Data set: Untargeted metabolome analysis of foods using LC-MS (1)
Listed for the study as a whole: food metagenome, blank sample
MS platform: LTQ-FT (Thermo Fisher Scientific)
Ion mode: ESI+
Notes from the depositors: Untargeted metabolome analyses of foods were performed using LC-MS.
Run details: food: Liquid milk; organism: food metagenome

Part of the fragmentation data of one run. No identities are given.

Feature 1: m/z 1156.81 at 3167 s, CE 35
mz = np.array([518.104, 685.375, 698.473, 889.161, 959.673, 971.350, 1003.864, 1024.040, 1033.752, 1035.022, 1078.874, 1080.959, 1084.617, 1137.704, 1140.670, 1147.395])
y = np.array([35, 25, 33, 53, 41, 21, 51, 17, 35, 10, 100, 89, 63, 11, 25, 16])

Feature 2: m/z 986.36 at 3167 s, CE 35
mz = np.array([731.091, 742.179, 754.497, 767.499, 823.906, 831.219, 853.449, 868.267, 870.525, 899.825, 915.446, 917.652, 934.000, 951.093, 952.803, 958.220, 959.135, 965.492, 967.676, 968.848, 969.613, 977.116])
y = np.array([23, 56, 100, 24, 34, 86, 32, 28, 31, 72, 32, 29, 26, 35, 89, 34, 57, 87, 42, 47, 98, 23])

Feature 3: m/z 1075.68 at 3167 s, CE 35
mz = np.array([1003.182, 1057.116])
y = np.array([26, 100])

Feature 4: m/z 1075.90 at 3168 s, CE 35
mz = np.array([509.363, 574.826, 725.893, 857.691, 897.047, 964.561, 980.358, 1036.239, 1044.333, 1051.225])
y = np.array([9, 100, 15, 20, 43, 57, 36, 20, 35, 42])

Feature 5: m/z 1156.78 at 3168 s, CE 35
mz = np.array([357.782, 753.348, 895.034, 977.538, 1012.353, 1074.354, 1128.193, 1136.671, 1137.345, 1139.064])
y = np.array([3, 8, 10, 13, 33, 31, 14, 100, 18, 14])

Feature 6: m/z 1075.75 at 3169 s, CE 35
mz = np.array([395.226, 742.571, 847.973, 972.703, 979.461, 1034.612, 1037.054])
y = np.array([12, 6, 38, 12, 27, 26, 100])

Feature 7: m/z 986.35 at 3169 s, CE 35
mz = np.array([364.434, 432.669, 539.387, 576.429, 786.626, 792.679, 799.650, 825.708, 842.125, 847.513, 853.818, 864.234, 871.258, 898.729, 937.989, 957.658, 959.292, 961.683, 965.262, 966.358, 967.745, 969.389])
y = np.array([8, 18, 22, 50, 7, 10, 9, 11, 10, 6, 14, 18, 20, 7, 34, 15, 15, 14, 85, 100, 8, 15])

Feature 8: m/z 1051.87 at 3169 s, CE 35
mz = np.array([647.382, 795.300, 801.561, 1018.505, 1021.621, 1024.838, 1025.997, 1027.342, 1030.267, 1033.726, 1039.842])
y = np.array([20, 8, 21, 100, 19, 33, 52, 13, 29, 12, 47])

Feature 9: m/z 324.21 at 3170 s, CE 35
mz = np.array([268.142])
y = np.array([100])

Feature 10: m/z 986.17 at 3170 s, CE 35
mz = np.array([495.567, 631.815, 733.730, 742.571, 771.835, 773.298, 779.891, 826.495, 848.332, 898.349, 911.890, 915.952, 924.050, 937.646, 941.571, 942.735, 947.408, 965.340, 966.772, 967.613, 968.531, 969.989])
y = np.array([17, 23, 9, 16, 22, 18, 11, 38, 11, 11, 23, 45, 8, 65, 24, 43, 27, 28, 7, 30, 7, 100])

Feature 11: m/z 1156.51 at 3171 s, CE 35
mz = np.array([564.594, 1056.250, 1134.902])
y = np.array([23, 26, 100])

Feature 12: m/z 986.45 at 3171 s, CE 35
mz = np.array([492.428, 577.853, 580.325, 683.893, 754.159, 781.213, 792.202, 825.642, 827.168, 859.210, 863.530, 868.867, 939.453, 941.963, 954.674, 957.009, 957.741, 959.571, 962.807, 966.236, 968.531, 969.863])
y = np.array([23, 30, 40, 34, 31, 54, 30, 29, 35, 27, 66, 53, 32, 30, 21, 39, 26, 28, 29, 100, 54, 81])

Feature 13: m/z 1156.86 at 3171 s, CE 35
mz = np.array([369.656, 626.459, 742.552, 876.388, 899.097, 960.937, 993.744, 1095.574, 1097.815, 1120.795])
y = np.array([28, 18, 15, 6, 16, 55, 14, 47, 100, 14])

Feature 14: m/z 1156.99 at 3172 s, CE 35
mz = np.array([464.904, 480.143, 574.263, 691.250, 843.638, 847.921, 873.112, 898.723, 904.365, 908.910, 910.451, 998.153, 1012.113, 1101.873, 1108.780, 1114.694, 1122.561, 1127.664, 1133.421, 1134.021, 1139.843, 1147.959])
y = np.array([10, 10, 12, 19, 10, 9, 8, 10, 9, 18, 15, 15, 24, 25, 45, 8, 63, 9, 81, 100, 9, 8])

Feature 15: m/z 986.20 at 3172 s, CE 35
mz = np.array([616.018, 725.544, 742.350, 744.432, 786.018, 847.037, 870.511, 871.391, 873.785, 898.465, 899.775, 918.016, 926.519, 941.523, 942.594, 952.124, 964.807, 965.554, 966.298, 968.716, 969.476, 973.083])
y = np.array([16, 9, 15, 19, 10, 30, 28, 16, 12, 14, 30, 13, 14, 83, 31, 10, 100, 34, 43, 33, 38, 10])

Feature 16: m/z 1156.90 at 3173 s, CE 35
mz = np.array([326.131, 431.908, 485.337, 816.130, 843.551, 1009.123, 1014.845, 1024.287, 1046.437, 1073.647, 1079.009, 1125.854, 1133.318, 1138.086])
y = np.array([6, 5, 4, 13, 11, 33, 9, 23, 100, 58, 65, 30, 36, 7])

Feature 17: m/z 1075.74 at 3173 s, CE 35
mz = np.array([345.190, 795.885, 826.333, 962.114, 999.769, 1000.487, 1013.691, 1048.541, 1058.426, 1059.455])
y = np.array([7, 16, 24, 16, 18, 100, 6, 24, 5, 35])

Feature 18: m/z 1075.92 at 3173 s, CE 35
mz = np.array([567.168, 627.112, 647.284, 653.641, 668.860, 731.498, 748.507, 754.324, 835.689, 865.083, 898.710, 910.687, 922.971, 960.373, 983.939, 995.644, 1009.522, 1038.943, 1039.927, 1052.454, 1056.549, 1057.712])
y = np.array([50, 83, 43, 100, 12, 88, 88, 24, 18, 25, 39, 19, 37, 56, 26, 26, 34, 10, 96, 50, 73, 23])

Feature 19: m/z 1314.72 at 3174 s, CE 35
mz = np.array([608.231, 864.363, 941.628, 980.566, 1059.479, 1106.436, 1134.302, 1151.515, 1176.772, 1188.360, 1230.946, 1244.160, 1250.678, 1282.605, 1288.676, 1291.301, 1294.973, 1295.832, 1296.618])
y = np.array([17, 16, 9, 33, 20, 54, 34, 9, 22, 19, 12, 34, 39, 62, 100, 7, 7, 41, 37])

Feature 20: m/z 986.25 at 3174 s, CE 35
mz = np.array([441.500, 653.679, 711.980, 737.308, 742.667, 754.545, 755.246, 786.771, 856.606, 857.796, 864.368, 868.202, 898.864, 911.856, 915.239, 943.201, 950.717, 969.065, 969.834, 974.905, 977.911])
y = np.array([36, 16, 12, 5, 20, 26, 55, 98, 92, 52, 32, 20, 28, 27, 32, 100, 39, 24, 84, 24, 7])

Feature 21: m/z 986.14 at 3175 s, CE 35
mz = np.array([547.939, 742.438, 792.432, 798.642, 825.913, 849.729, 851.217, 867.809, 885.451, 917.946, 930.059, 939.735, 943.180, 943.820, 957.234, 958.156, 964.427, 965.839, 967.318, 969.379, 970.742, 971.871])
y = np.array([14, 23, 11, 10, 45, 17, 11, 17, 18, 20, 22, 21, 15, 17, 46, 11, 31, 66, 15, 100, 13, 19])

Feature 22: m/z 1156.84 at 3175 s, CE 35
mz = np.array([730.944, 784.224, 811.406, 893.226, 915.727, 924.451, 965.374, 989.689, 1032.637, 1034.544, 1072.337, 1087.031, 1097.860, 1107.267, 1109.834, 1111.369, 1115.537, 1116.384, 1120.741, 1121.512, 1131.547, 1140.204])
y = np.array([57, 25, 38, 13, 17, 10, 30, 6, 12, 6, 8, 34, 11, 97, 18, 29, 56, 11, 18, 6, 100, 35])

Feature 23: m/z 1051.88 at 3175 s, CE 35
mz = np.array([548.405, 598.844, 884.494, 912.005, 968.945, 999.924])
y = np.array([32, 69, 23, 27, 34, 100])

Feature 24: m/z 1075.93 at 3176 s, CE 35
mz = np.array([441.493, 487.791, 626.743, 635.952, 655.007, 671.661, 691.491, 785.980, 798.223, 865.327, 897.045, 921.495, 954.600, 980.059])
y = np.array([10, 29, 7, 53, 100, 13, 22, 57, 35, 23, 10, 6, 59, 18])

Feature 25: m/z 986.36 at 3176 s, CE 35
mz = np.array([463.443, 510.408, 624.391, 654.127, 725.219, 727.164, 754.870, 757.498, 770.727, 792.697, 794.832, 832.050, 849.404, 884.464, 897.406, 918.363, 936.879, 957.713, 958.329, 965.867, 969.731, 973.816])
y = np.array([10, 14, 21, 51, 27, 25, 26, 22, 14, 28, 17, 27, 24, 9, 27, 10, 16, 18, 41, 54, 100, 26])

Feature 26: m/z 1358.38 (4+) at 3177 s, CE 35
mz = np.array([1814.772, 1841.164, 1899.022, 1910.954, 1937.268, 1942.419, 1944.028, 1949.101, 1954.560, 1957.620, 1958.558, 1962.853, 1965.514, 1966.713, 1971.630, 1979.358, 1983.344, 1987.210, 1988.434, 1993.120, 1995.728, 1996.589])
y = np.array([7, 7, 7, 24, 7, 7, 9, 100, 11, 7, 39, 65, 67, 12, 8, 33, 7, 13, 7, 14, 8, 27])

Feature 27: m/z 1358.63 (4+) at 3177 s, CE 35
mz = np.array([1776.124, 1864.620, 1876.371, 1915.130, 1921.077, 1925.886, 1927.744, 1932.751, 1938.991, 1944.745, 1947.152, 1957.915, 1962.499, 1963.439, 1970.151, 1971.588, 1974.507, 1988.202, 1988.942, 1992.315, 1996.804, 1998.872])
y = np.array([40, 7, 7, 14, 31, 22, 16, 30, 7, 21, 19, 100, 12, 6, 21, 6, 69, 16, 17, 10, 7, 6])

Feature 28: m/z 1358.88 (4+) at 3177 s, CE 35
mz = np.array([1286.052, 1485.818, 1876.339, 1877.531, 1879.984, 1923.999, 1927.147, 1939.119, 1946.889, 1959.767, 1964.254, 1965.724, 1970.103, 1977.886, 1979.435, 1984.271, 1985.552, 1990.886, 1993.462, 1995.200, 1996.459, 1999.935])
y = np.array([6, 3, 5, 7, 22, 9, 12, 19, 7, 11, 9, 100, 10, 44, 8, 29, 9, 21, 5, 5, 10, 6])

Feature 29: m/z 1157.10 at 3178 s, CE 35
mz = np.array([534.229, 668.556, 782.952, 794.512, 829.572, 857.599, 877.711, 897.836, 959.809, 1024.539, 1034.685, 1060.117, 1078.369, 1081.237, 1084.753, 1110.773, 1120.043, 1131.258, 1133.062, 1134.454, 1147.926, 1150.826])
y = np.array([7, 4, 5, 11, 6, 8, 5, 5, 6, 5, 7, 6, 39, 6, 4, 19, 12, 14, 100, 14, 7, 5])

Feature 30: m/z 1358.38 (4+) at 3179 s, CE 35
mz = np.array([1596.095, 1805.168, 1844.285, 1905.038, 1906.863, 1915.340, 1921.170, 1924.694, 1943.943, 1948.585, 1955.270, 1961.236, 1965.091, 1973.524, 1974.889, 1976.901, 1979.712, 1982.464, 1991.958, 1993.282, 1994.209, 1998.668])
y = np.array([14, 23, 16, 11, 78, 24, 15, 36, 12, 26, 11, 11, 11, 13, 32, 39, 12, 17, 13, 20, 100, 13])
